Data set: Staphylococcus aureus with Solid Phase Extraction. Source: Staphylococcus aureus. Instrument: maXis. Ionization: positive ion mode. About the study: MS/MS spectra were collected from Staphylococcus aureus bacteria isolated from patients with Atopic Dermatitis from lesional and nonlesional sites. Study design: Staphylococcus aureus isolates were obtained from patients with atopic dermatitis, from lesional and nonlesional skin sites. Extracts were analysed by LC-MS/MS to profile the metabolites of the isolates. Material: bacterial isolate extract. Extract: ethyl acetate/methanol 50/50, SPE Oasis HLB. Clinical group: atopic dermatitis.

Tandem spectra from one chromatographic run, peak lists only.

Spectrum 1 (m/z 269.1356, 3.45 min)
strong (>30%): 85.103 123.081 201.025 239.240 251.197

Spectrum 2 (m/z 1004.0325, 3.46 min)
strong (>30%): 943.995 944.994
medium (5-30%): 239.086 294.006 308.872 315.939 341.009 363.862 419.164 453.239 454.284 461.351 464.841 500.719 510.506 545.289 554.305 555.299 559.173 627.726 639.457 643.987 646.215 654.343 662.173 683.073 757.382 837.423 847.029 849.266 887.420 921.248 944.721 944.873 949.360 967.505

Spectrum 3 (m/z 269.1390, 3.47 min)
strong (>30%): 269.136
medium (5-30%): 80.949 131.981 176.071 191.944 209.093 217.955 245.085
weak (<5%): 211.142

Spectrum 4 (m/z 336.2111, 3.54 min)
strong (>30%): 120.079 132.103 171.151 199.143
medium (5-30%): 86.099 98.062 121.083 133.104 167.118 172.157 195.109 197.089 197.125 200.143 211.117 212.140 223.187 233.169 245.125 266.158 279.170 280.173 281.121 294.164 294.189 296.210 297.196 314.191
weak (<5%): 92.892 296.180

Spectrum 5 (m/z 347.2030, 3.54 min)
strong (>30%): 171.146 217.132
medium (5-30%): 122.103 174.172 188.060 188.077 199.135 199.154 210.117 219.922 237.121 240.011 269.181 275.075 285.141 334.167 336.176

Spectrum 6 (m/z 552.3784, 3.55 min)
strong (>30%): 113.967 135.004 146.063 178.084 183.152 226.122 229.149 229.906 238.952 248.910 323.172 342.215 418.832 425.488 432.205 442.497 453.952 480.705 533.998
medium (5-30%): 133.965 281.780 339.221 403.783 462.175 466.929

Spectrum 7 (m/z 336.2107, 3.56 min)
strong (>30%): 120.082 132.099 171.151
medium (5-30%): 80.951 86.096 91.052 97.082 121.082 126.057 133.106 167.113 169.134 171.105 195.105 196.119 197.141 200.147 212.141 218.131 245.126 245.875 274.950 275.040 279.172 294.177 296.188 296.208 297.038 297.194

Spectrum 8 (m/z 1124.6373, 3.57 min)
strong (>30%): 342.180 455.267 486.270 555.336 583.326 584.318 653.386 782.456 926.504 927.507 1124.635
medium (5-30%): 217.134 246.128 247.141 294.186 343.186 356.158 402.201 418.220 425.207 425.230 427.277 428.270 468.279 472.237 485.065 540.305 603.165 738.847 776.206 781.458 781.604 782.648 783.445 832.461 880.501

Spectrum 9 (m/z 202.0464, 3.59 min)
strong (>30%): 125.058 155.086 184.098 185.119

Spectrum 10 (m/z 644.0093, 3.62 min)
strong (>30%): 183.153 195.112 211.146 245.129 245.186 267.115 311.139 340.875 342.239 484.288 556.033
medium (5-30%): 118.930 343.221 344.848 380.160 396.237 397.786 399.192 399.487 403.224 408.033 415.199 431.845 523.918 527.002 587.864 602.014 638.066

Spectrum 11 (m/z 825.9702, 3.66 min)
strong (>30%): 825.962
medium (5-30%): 191.090 232.129 244.134 261.881 262.890 266.896 298.972 313.897 319.930 320.074 325.187 337.900 339.934 357.883 409.898 411.925 433.951 447.903 457.983 469.915 469.946 490.916 562.885 565.968 569.239 581.831 581.947 582.889 588.438 684.322 693.949 718.195 723.937 813.674 823.688

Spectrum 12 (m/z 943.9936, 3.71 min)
strong (>30%): 943.990
medium (5-30%): 181.004 401.218 426.250 444.239 519.145 601.703 622.308 689.143 771.545 810.670 816.280
weak (<5%): 181.112 203.113 325.193 384.856 398.457 472.174 480.423 481.409 482.135 509.912 731.072

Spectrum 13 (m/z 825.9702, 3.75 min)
strong (>30%): 825.963
medium (5-30%): 116.070 145.016 153.994 183.113 244.131 246.922 247.117 247.944 298.164 311.981 337.901 339.890 342.926 343.192 365.950 376.191 429.883 447.922 449.906 455.296 467.228 469.913 471.858 483.254 484.138 511.062 513.310 539.926 540.937 581.931 654.391 659.995 693.943 758.817 765.985

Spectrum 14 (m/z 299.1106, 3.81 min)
strong (>30%): 82.071 97.098 109.100 217.132 240.240 257.242 275.270 281.025
medium (5-30%): 117.090

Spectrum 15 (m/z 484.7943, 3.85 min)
strong (>30%): 132.103 298.177 397.247 473.280
medium (5-30%): 86.097 87.099 120.079 133.102 169.131 171.107 171.149 172.114 197.131 199.108 234.142 279.168 296.174 296.201 297.201 297.684 323.201 345.713 346.212 360.012 360.184 369.258 370.248 376.220 395.227 395.259 398.240 468.322 469.313 470.305 478.247 478.321

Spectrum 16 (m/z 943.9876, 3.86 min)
strong (>30%): 943.983
medium (5-30%): 99.036 206.096 277.070 424.482 548.862 677.966
weak (<5%): 197.074 305.706 339.216 344.184 371.192 435.229 453.234 484.142 505.822 520.292 552.259 599.396 615.968 618.629 652.182 662.347 790.354 823.434 940.236

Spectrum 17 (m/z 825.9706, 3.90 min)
strong (>30%): 825.965
medium (5-30%): 203.097 230.115 247.894 250.908 263.899 264.891 268.926 301.168 350.974 467.947 537.330 583.322 639.624 711.942 746.198 780.413
weak (<5%): 205.110 222.873 247.942 295.157 299.935 333.870 337.898 358.901 360.169 427.912 447.822 459.271 581.911 583.850 584.301 621.347 637.317 639.363 727.399

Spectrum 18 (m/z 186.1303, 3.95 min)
strong (>30%): 97.067 163.115 181.031 181.131 186.133
medium (5-30%): 128.093 145.107 146.974 148.081 162.950 163.944

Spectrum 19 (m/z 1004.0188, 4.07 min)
strong (>30%): 943.990
medium (5-30%): 127.040 226.129 226.954 296.123 391.197 414.817 497.273 507.243 522.770 535.224 568.313 585.310 639.375 653.359 662.759 762.804 804.957 852.440 895.421 923.734 933.067 937.266 938.392 943.690 944.353 944.991 946.033

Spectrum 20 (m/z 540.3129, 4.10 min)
strong (>30%): 120.087 126.059 132.100 169.133 213.083 263.138 296.206 310.138 395.266 409.214 473.274 508.281
medium (5-30%): 103.056 133.097 183.147 195.112 211.141 229.166 244.924 280.173 285.282 292.125 297.210 316.210 333.918 381.212 381.245 388.184 396.268 410.210 474.271 492.308 493.318 509.025 509.289 538.009

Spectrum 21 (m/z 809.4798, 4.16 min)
strong (>30%): 473.274
medium (5-30%): 217.132 245.131 279.179 376.227 474.284 475.275 572.339
weak (<5%): 167.122 377.232 474.213 537.295 735.846

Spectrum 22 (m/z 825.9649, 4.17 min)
strong (>30%): 825.973
medium (5-30%): 141.104 183.151 226.088 244.873 245.123 245.894 263.900 266.886 283.921 337.901 355.904 359.898 375.132 446.170 467.928 469.920 471.926 509.286 533.079 533.311 558.755 578.999 582.947 597.761 597.987 629.941 631.339 653.293 690.024 693.939 727.131 730.091 805.383
weak (<5%): 510.280 581.900

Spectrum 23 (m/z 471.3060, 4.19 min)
strong (>30%): 471.306
medium (5-30%): 84.084 102.090 212.941 228.915 312.332 323.794 427.167 452.172

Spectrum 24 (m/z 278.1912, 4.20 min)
strong (>30%): 278.193
medium (5-30%): 91.052 105.069 149.027 155.088 161.007 167.096 191.082 193.107 200.990 203.097 205.102 233.137
weak (<5%): 129.077 198.954 202.075 218.108 234.135

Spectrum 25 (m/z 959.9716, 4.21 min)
strong (>30%): 959.963
medium (5-30%): 171.113 173.078 197.132 217.139 234.135 274.970 353.239 404.931 424.483 439.360 463.221 469.932 482.998 484.755 493.168 619.266 690.152 713.919 826.007 828.186 872.874 928.496 938.994 957.430 957.957 957.996 958.458
weak (<5%): 167.133 238.060 570.229 737.991 851.938 956.639 957.496

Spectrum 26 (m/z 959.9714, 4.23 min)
strong (>30%): 959.963
medium (5-30%): 244.117 369.185 424.460 453.212 479.182 507.310 589.305 629.055 652.384 679.019 696.322 747.312 750.097 854.441 865.738 901.997 902.037 957.982
weak (<5%): 504.125 553.703 568.905 576.143 622.073 654.636 687.363 830.219 926.628 940.968 956.163

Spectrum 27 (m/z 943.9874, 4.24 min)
strong (>30%): 943.987
medium (5-30%): 201.126 211.144 213.073 296.200 319.931 335.800 344.179 424.492 450.901 453.970 465.214 468.235 565.950 597.664 603.616 607.388 732.971 788.665 845.369 847.228 889.475 902.028 926.449 940.972 942.451
weak (<5%): 354.217 787.438 841.374

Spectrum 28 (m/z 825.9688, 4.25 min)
strong (>30%): 825.969
medium (5-30%): 111.046 175.082 227.932 235.976 236.962 238.939 245.895 249.878 250.913 258.935 264.887 272.950 295.888 299.931 321.919 337.933 355.915 358.885 370.161 417.940 449.896 469.914 470.888 484.258 490.909 512.308 551.999 562.923 563.971 581.921 616.965 635.366 653.230 693.940 695.957

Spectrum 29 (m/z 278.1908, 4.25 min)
strong (>30%): 278.194
medium (5-30%): 117.068 149.019 155.071 163.872 203.084 211.158 213.923 233.127 237.150
weak (<5%): 238.126

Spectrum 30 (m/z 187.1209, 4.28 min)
strong (>30%): 187.122
medium (5-30%): 88.970 144.993 182.136

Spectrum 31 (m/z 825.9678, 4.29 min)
strong (>30%): 825.969
medium (5-30%): 120.081 173.981 195.099 215.134 243.897 244.868 245.894 247.898 248.920 263.901 264.889 281.918 284.892 321.925 324.747 357.906 359.901 405.002 437.111 449.910 581.922 653.407 655.929 693.944 695.891 711.996 714.956 723.516 733.899 824.336
weak (<5%): 500.740 581.969 662.864 789.987 795.270

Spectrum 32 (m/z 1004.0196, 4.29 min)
strong (>30%): 943.987
medium (5-30%): 97.029 235.123 267.308 271.023 271.152 357.043 473.242 518.693 557.150 791.222 843.076 857.505 922.027 943.568 944.115 944.985 962.640 981.748
weak (<5%): 453.238 788.469

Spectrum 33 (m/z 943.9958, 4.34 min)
strong (>30%): 944.001
medium (5-30%): 139.039 155.067 215.149 282.843 292.154 299.180 323.154 423.924 427.786 452.499 473.289 526.871 537.466 648.394 682.645 686.015 763.122 826.055 832.999 851.823

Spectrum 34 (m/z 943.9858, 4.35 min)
strong (>30%): 943.993
medium (5-30%): 273.064 322.994 516.224 584.327 641.675 687.713 709.366 743.697 755.802 883.176
weak (<5%): 520.430 524.661 709.002 719.034 881.869

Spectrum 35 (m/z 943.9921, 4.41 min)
strong (>30%): 224.990 265.089 296.998 337.114 368.005 381.171 451.177 535.218 563.231 577.109 577.315 580.131 615.252 730.738 912.384 919.360
medium (5-30%): 225.203 305.111 617.412 941.472

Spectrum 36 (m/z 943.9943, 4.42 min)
strong (>30%): 943.994
medium (5-30%): 224.975 249.099 322.847 326.172 373.142 532.809 566.952 605.059 711.410 725.163 823.790 880.451 922.009 941.442
weak (<5%): 604.987 677.982 826.719

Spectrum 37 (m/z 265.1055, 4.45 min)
strong (>30%): 265.105
medium (5-30%): 95.080 115.108 164.002 199.939
weak (<5%): 233.280 249.201

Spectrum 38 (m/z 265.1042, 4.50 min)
strong (>30%): 265.107
medium (5-30%): 207.020
weak (<5%): 211.113

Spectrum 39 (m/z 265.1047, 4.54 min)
strong (>30%): 265.104
medium (5-30%): 205.122 217.958 245.005 247.237 249.129

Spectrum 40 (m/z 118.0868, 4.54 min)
strong (>30%): 118.087
medium (5-30%): 117.069 118.406
